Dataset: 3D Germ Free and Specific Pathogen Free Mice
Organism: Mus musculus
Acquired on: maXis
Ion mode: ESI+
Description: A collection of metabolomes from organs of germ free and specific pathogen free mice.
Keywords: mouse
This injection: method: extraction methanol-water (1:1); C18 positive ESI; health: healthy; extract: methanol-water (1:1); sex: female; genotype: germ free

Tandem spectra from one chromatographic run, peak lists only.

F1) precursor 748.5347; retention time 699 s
132.0990;12.5
201.9610;13.1
636.4149;15.8
653.8582;14.0
666.5309;33.7
688.5067;35.5
689.5159;17.7
744.5425;18.0
745.5239;23.9
748.5353;100.0

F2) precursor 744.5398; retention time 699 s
163.0023;32.9
185.1395;40.2
283.1131;37.2
326.1802;38.5
570.3806;49.6
605.5628;37.2
666.5223;58.5
740.5597;37.6
742.5283;65.4
744.5495;100.0

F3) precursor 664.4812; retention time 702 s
209.0812;19.6
225.0737;39.7
226.0794;27.0
226.9482;23.2
550.3352;25.4
551.3555;37.3
603.4572;19.9
661.4599;100.0
662.4741;56.2
664.4827;89.5

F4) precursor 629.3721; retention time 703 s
134.0406;16.9
148.9778;15.7
381.1815;16.2
434.2899;15.0
443.2296;14.8
447.9503;15.7
457.2030;16.7
585.5359;14.8
626.6055;17.2
629.3718;100.0

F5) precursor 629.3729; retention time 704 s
90.9769;10.6
158.9696;11.6
231.1947;10.1
255.2317;10.0
323.0593;11.9
480.9579;9.8
501.3497;11.1
502.3828;9.6
519.3795;10.9
629.3703;100.0

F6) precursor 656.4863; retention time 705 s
90.9780;11.2
111.0988;12.0
158.9662;20.4
179.0791;11.2
255.0824;11.6
432.2399;15.6
544.3606;27.9
545.3603;23.6
546.3671;25.0
656.4855;100.0

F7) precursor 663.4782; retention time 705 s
224.8850;15.8
225.0786;23.4
233.1969;15.4
439.2053;15.8
549.3359;15.2
552.3595;16.6
660.4981;19.2
661.4653;57.7
661.6196;15.2
663.4796;100.0

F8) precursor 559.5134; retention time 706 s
107.9699;27.6
170.1281;16.9
181.1252;16.1
296.2943;17.6
337.1529;26.9
457.2779;19.8
486.4094;16.4
504.2915;19.1
556.9104;16.1
559.5172;100.0

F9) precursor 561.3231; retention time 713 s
153.0522;15.2
304.2510;11.2
337.1473;11.5
457.3344;12.1
484.4733;15.2
493.0297;11.7
514.4498;11.9
559.3867;51.9
559.5144;51.0
561.3217;100.0

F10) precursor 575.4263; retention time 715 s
135.0458;13.5
207.2029;13.7
447.2939;13.7
463.2982;31.9
482.2445;13.0
527.3527;19.1
559.3946;13.3
573.3547;23.3
573.4735;15.6
575.4269;100.0

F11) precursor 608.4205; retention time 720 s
81.0695;10.3
98.0960;11.8
215.1468;10.4
251.0886;14.2
285.0132;12.3
335.1543;11.0
509.3176;10.3
588.5100;11.4
605.3897;11.2
608.4190;100.0

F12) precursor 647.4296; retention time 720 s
98.9820;12.3
108.0878;15.0
177.0915;15.9
232.1329;13.7
405.3279;11.4
608.4229;100.0
609.4208;33.6
644.4660;11.9
645.5016;14.3
647.4333;27.0

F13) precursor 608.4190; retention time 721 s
87.0514;6.1
197.1163;4.1
239.0246;5.3
283.2670;4.1
426.2204;4.2
540.3441;4.0
565.4617;5.0
588.3903;4.4
588.8755;3.9
608.4174;100.0

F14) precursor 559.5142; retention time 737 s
90.9767;14.4
134.0184;14.4
136.0059;13.8
226.8112;14.4
243.1755;16.1
255.1516;14.0
358.0392;15.1
482.8460;14.2
515.3117;17.4
559.5110;100.0

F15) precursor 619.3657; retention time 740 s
46.9972;13.0
173.0891;12.6
177.1188;13.0
218.9186;18.2
245.9930;12.8
263.1073;12.4
573.3663;18.7
616.4543;17.0
616.5798;13.0
619.3637;100.0

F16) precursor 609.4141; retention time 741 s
123.0628;14.5
185.0959;12.1
206.9031;15.5
221.0860;13.1
226.9543;14.9
268.8197;12.1
295.8743;14.1
372.1650;13.7
373.1641;13.5
609.4144;100.0

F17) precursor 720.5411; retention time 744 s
218.9365;15.0
234.1455;14.8
374.0785;13.7
496.2974;28.8
608.4163;31.4
609.4178;28.1
610.4170;16.6
637.4111;14.2
717.5308;18.1
720.5449;100.0

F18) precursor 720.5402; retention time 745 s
162.0563;15.6
450.8410;16.4
454.2860;19.5
496.2950;14.9
548.3930;20.4
608.4125;56.3
609.4172;37.9
641.9144;16.0
660.5157;18.0
720.5411;100.0

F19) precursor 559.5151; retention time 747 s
87.0463;12.8
90.9788;13.2
118.9690;13.6
229.0807;12.6
288.0514;16.5
348.7278;12.4
352.8073;14.6
377.2369;14.4
557.4414;20.8
559.5142;100.0

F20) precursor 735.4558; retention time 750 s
184.0734;42.1
194.0225;14.0
226.9500;21.3
259.1081;14.0
359.2036;13.2
371.2036;15.0
395.0048;14.6
421.2165;13.0
733.5450;15.4
735.4509;100.0

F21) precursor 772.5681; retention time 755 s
87.0464;29.0
226.9526;17.6
327.2355;18.5
336.2214;19.5
360.9691;19.3
387.2212;17.3
391.2793;30.5
392.2889;22.9
414.2976;19.8
772.5676;100.0

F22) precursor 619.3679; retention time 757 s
162.9967;16.6
173.0656;15.2
216.9496;14.3
233.0424;18.5
269.1226;19.4
288.1496;14.3
351.2239;17.3
573.3610;17.3
617.4521;14.7
619.3625;100.0

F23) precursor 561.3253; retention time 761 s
174.0164;26.3
184.0670;18.6
241.0920;18.4
304.0891;18.1
366.9046;18.6
515.3199;20.5
557.9539;23.0
559.3799;100.0
559.5159;79.2
561.3236;75.6

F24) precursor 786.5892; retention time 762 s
97.0848;11.8
125.0065;14.0
184.0756;43.9
221.0446;10.8
226.9500;16.3
405.3043;12.4
674.4645;16.6
749.0473;10.7
784.5755;36.7
786.5913;100.0

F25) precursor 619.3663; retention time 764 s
91.0548;15.0
134.0216;12.6
190.9009;12.6
217.9286;13.8
289.2270;13.8
341.9613;13.2
573.3568;25.0
617.4110;18.2
617.4640;15.8
619.3671;100.0

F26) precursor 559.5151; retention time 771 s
87.0463;14.4
158.9640;20.9
211.1070;18.1
216.8498;15.3
226.9513;26.0
311.2850;15.5
421.2286;18.1
498.3408;16.6
557.5027;22.4
559.5140;100.0

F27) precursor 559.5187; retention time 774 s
135.0029;25.6
184.8849;27.8
203.0637;24.4
240.0958;23.9
261.1218;25.6
309.3386;23.9
318.9640;24.8
372.1545;28.2
399.2400;24.4
559.5135;100.0

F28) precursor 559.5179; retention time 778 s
158.9743;26.3
181.1232;26.3
218.9215;28.0
226.1186;25.8
305.2830;28.8
315.0325;25.4
342.2046;28.0
358.1431;25.8
515.3199;72.5
559.5202;100.0

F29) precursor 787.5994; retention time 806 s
147.9461;17.4
184.0724;100.0
462.9467;18.3
530.7628;14.5
596.1830;14.2
604.5313;14.5
605.5563;14.2
620.2083;14.9
688.9922;15.1
711.9297;14.5

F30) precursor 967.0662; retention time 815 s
266.9451;12.5
322.9057;13.4
324.9070;13.1
353.0850;14.0
353.3727;15.5
424.9700;14.8
801.8585;18.2
921.8030;13.1
922.0101;100.0
923.0076;32.3
